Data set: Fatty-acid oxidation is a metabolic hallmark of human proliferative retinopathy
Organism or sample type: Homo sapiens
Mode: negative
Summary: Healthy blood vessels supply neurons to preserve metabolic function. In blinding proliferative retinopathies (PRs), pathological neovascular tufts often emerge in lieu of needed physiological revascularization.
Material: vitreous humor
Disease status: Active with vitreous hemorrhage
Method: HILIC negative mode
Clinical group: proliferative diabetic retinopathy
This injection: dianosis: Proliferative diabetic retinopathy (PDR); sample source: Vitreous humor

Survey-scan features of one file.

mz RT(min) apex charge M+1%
86.000 4.39 1.6e5 - -
492.334 4.39 1.4e5 - -
141.024 4.40 1.1e6 - -
512.331 4.40 9.2e5 - -
129.056 4.40 8.7e5 - -
481.318 4.40 3.8e5 - -
442.271 4.40 2.4e5 - -
263.107 4.40 2.2e5 - -
538.346 4.40 2.1e5 - -
135.024 4.40 1.8e5 - -
178.087 4.40 1.6e5 - -
496.281 4.40 1.3e5 - -
463.307 4.41 5.3e5 - -
212.083 4.41 3.2e5 - -
304.170 4.41 1.6e5 - -
554.372 4.41 3.7e5 1 38
161.046 4.41 2.1e5 - -
225.024 4.41 1.6e5 - -
438.276 4.41 1.3e5 - -
108.996 4.42 9.6e5 - -
94.981 4.42 1.2e6 - -
498.315 4.42 1.6e5 - -
478.271 4.42 1.4e5 - -
141.012 4.42 1.2e6 - -
299.036 4.42 2.8e5 - -
420.265 4.42 2.3e5 - -
209.073 4.42 2.3e5 - -
203.018 4.42 2.2e5 - -
261.058 4.42 2.1e5 - -
220.008 4.42 1.9e5 - -
212.089 4.42 1.6e5 - -
283.029 4.42 1.5e5 - -
71.014 4.43 2.2e5 - -
381.039 4.43 1.5e5 - -
137.034 4.43 5.4e5 - -
175.051 4.43 2.4e5 - -
141.028 4.43 2.3e5 - -
293.049 4.44 3.1e5 - -
147.410 4.44 1.8e5 - -
231.049 4.44 1.7e5 - -
587.345 4.44 1.4e5 - -
108.996 4.44 9.1e5 - -
117.019 4.44 2.9e5 - -
267.036 4.44 1.4e5 - -
75.009 4.45 1.4e6 - -
157.012 4.45 1.3e6 - -
100.934 4.45 2.9e5 - -
71.014 4.45 1.8e5 - -
135.025 4.46 3.3e5 - -
135.037 4.46 3.2e5 - -
235.112 4.46 2.8e5 - -
283.264 4.46 1.9e5 - -
528.355 4.46 1.3e5 - -
303.118 4.46 1.6e5 - -
469.289 4.47 2.0e5 - -
283.029 4.47 1.9e5 - -
141.029 4.47 1.4e5 - -
141.011 4.48 1.0e6 1 9
141.002 4.48 1.5e5 - -
185.091 4.49 2.1e5 - -
448.260 4.49 1.7e5 - -
489.323 4.49 1.5e5 - -
555.374 4.49 1.4e5 - -
392.234 4.49 1.4e5 - -
94.981 4.49 1.6e6 - -
108.996 4.49 1.1e6 - -
449.292 4.49 9.7e5 - -
155.046 4.49 5.4e5 - -
497.313 4.49 4.6e5 - -
174.059 4.49 3.6e5 - -
212.086 4.49 3.5e5 - -
169.017 4.49 3.3e5 - -
309.105 4.49 3.3e5 - -
486.316 4.49 3.2e5 - -
175.050 4.49 2.5e5 - -
432.265 4.49 2.1e5 - -
178.044 4.49 1.4e5 - -
169.012 4.49 1.4e5 - -
349.192 4.49 1.4e5 - -
136.033 4.49 8.6e5 - -
71.014 4.49 1.6e5 - -
553.338 4.49 1.5e5 - -
475.307 4.50 2.9e5 - -
100.497 4.50 2.0e5 - -
119.017 4.50 9.8e5 - -
357.170 4.50 5.7e5 - -
212.065 4.50 3.2e5 - -
431.281 4.50 2.4e5 1 15
426.294 4.50 1.5e5 - -
406.250 4.51 3.2e5 - -
181.051 4.51 2.9e5 - -
278.154 4.51 2.3e5 - -
480.286 4.51 1.8e5 - -
477.323 4.51 1.4e5 - -
291.102 4.51 2.3e5 - -
371.186 4.51 1.8e5 - -
599.381 4.52 2.5e5 1 41
108.996 4.52 1.0e6 - -
110.025 4.52 2.2e5 - -
140.964 4.52 1.3e5 - -
141.012 4.52 9.9e5 - -
468.286 4.52 7.7e5 - -
76.970 4.52 4.8e5 - -
199.107 4.52 3.4e5 - -
334.144 4.52 2.6e5 - -
571.398 4.52 1.6e5 - -
129.019 4.53 4.1e5 - -
523.328 4.53 2.1e5 1 22
94.981 4.53 1.7e6 - -
213.086 4.53 6.4e5 1 7
108.996 4.54 1.1e6 - -
175.037 4.54 2.5e5 - -
205.160 4.54 1.3e5 - -
390.255 4.55 6.3e5 - -
166.044 4.55 3.9e5 - -
476.339 4.55 3.6e5 - -
459.313 4.55 3.3e5 - -
147.030 4.55 3.2e5 - -
442.271 4.55 2.1e5 - -
597.413 4.55 2.0e5 - -
468.304 4.55 1.9e5 - -
391.108 4.55 1.4e5 - -
528.354 4.55 1.4e5 - -
129.056 4.55 8.8e5 - -
450.323 4.55 2.5e5 - -
261.127 4.55 1.6e5 - -
257.070 4.56 5.5e5 - -
108.996 4.56 1.2e6 - -
76.970 4.56 5.4e5 - -
450.276 4.56 1.9e5 - -
277.054 4.56 1.4e5 - -
382.202 4.56 1.3e5 - -
159.030 4.57 2.8e5 - -
299.006 4.57 4.8e5 - -
136.991 4.57 2.6e5 - -
289.073 4.58 1.4e5 - -
580.387 4.58 1.4e5 - -
212.089 4.58 1.4e5 - -
129.056 4.59 9.8e5 - -
141.012 4.59 9.0e5 - -
141.008 4.59 2.0e5 - -
233.046 4.59 1.9e5 - -
71.014 4.59 1.7e5 - -
493.318 4.59 8.0e5 1 27
129.019 4.59 3.2e5 - -
175.051 4.61 3.0e5 - -
447.275 4.62 1.7e5 - -
267.090 4.62 2.4e5 - -
123.012 4.62 2.1e5 - -
178.043 4.62 1.5e5 - -
76.970 4.63 6.0e5 - -
272.089 4.63 1.6e5 - -
202.987 4.63 1.4e5 - -
287.098 4.63 1.3e5 - -
85.027 4.64 1.3e5 - -
476.291 4.65 1.9e5 - -
212.064 4.66 2.9e5 - -
208.073 4.66 1.2e6 - -
119.017 4.66 1.1e6 - -
141.011 4.66 9.0e5 - -
76.970 4.66 6.0e5 - -
225.080 4.66 4.8e5 - -
177.047 4.66 3.8e5 - -
205.054 4.66 2.8e5 - -
267.036 4.66 2.2e5 - -
535.328 4.66 1.8e5 - -
235.064 4.66 1.7e5 - -
289.072 4.66 1.5e5 - -
447.275 4.66 1.4e5 - -
383.120 4.66 1.3e5 - -
211.064 4.66 6.7e5 - -
175.035 4.66 3.2e5 - -
220.065 4.66 3.0e5 - -
519.333 4.66 1.7e5 - -
418.249 4.66 1.4e5 - -
201.026 4.67 8.3e5 - -
116.027 4.67 1.6e5 - -
200.989 4.68 1.2e6 - -
208.069 4.68 7.5e5 - -
253.075 4.68 5.3e5 - -
211.010 4.68 2.6e5 - -
73.029 4.68 1.5e5 - -
203.023 4.68 1.4e5 - -
299.063 4.68 2.4e5 - -
202.054 4.68 1.9e5 - -
71.014 4.69 1.9e5 - -
157.033 4.69 2.2e5 - -
416.270 4.70 4.2e5 - -
151.040 4.70 1.9e5 - -
115.004 4.70 9.5e5 - -
194.053 4.70 5.3e5 - -
71.014 4.70 2.6e5 - -
212.089 4.70 1.3e5 - -
177.040 4.71 1.6e6 - -
194.057 4.71 6.7e5 - -
117.001 4.71 3.7e5 - -
246.995 4.71 1.6e5 - -
285.047 4.71 1.2e6 - -
129.056 4.72 1.1e6 1 8
76.970 4.72 7.9e5 - -
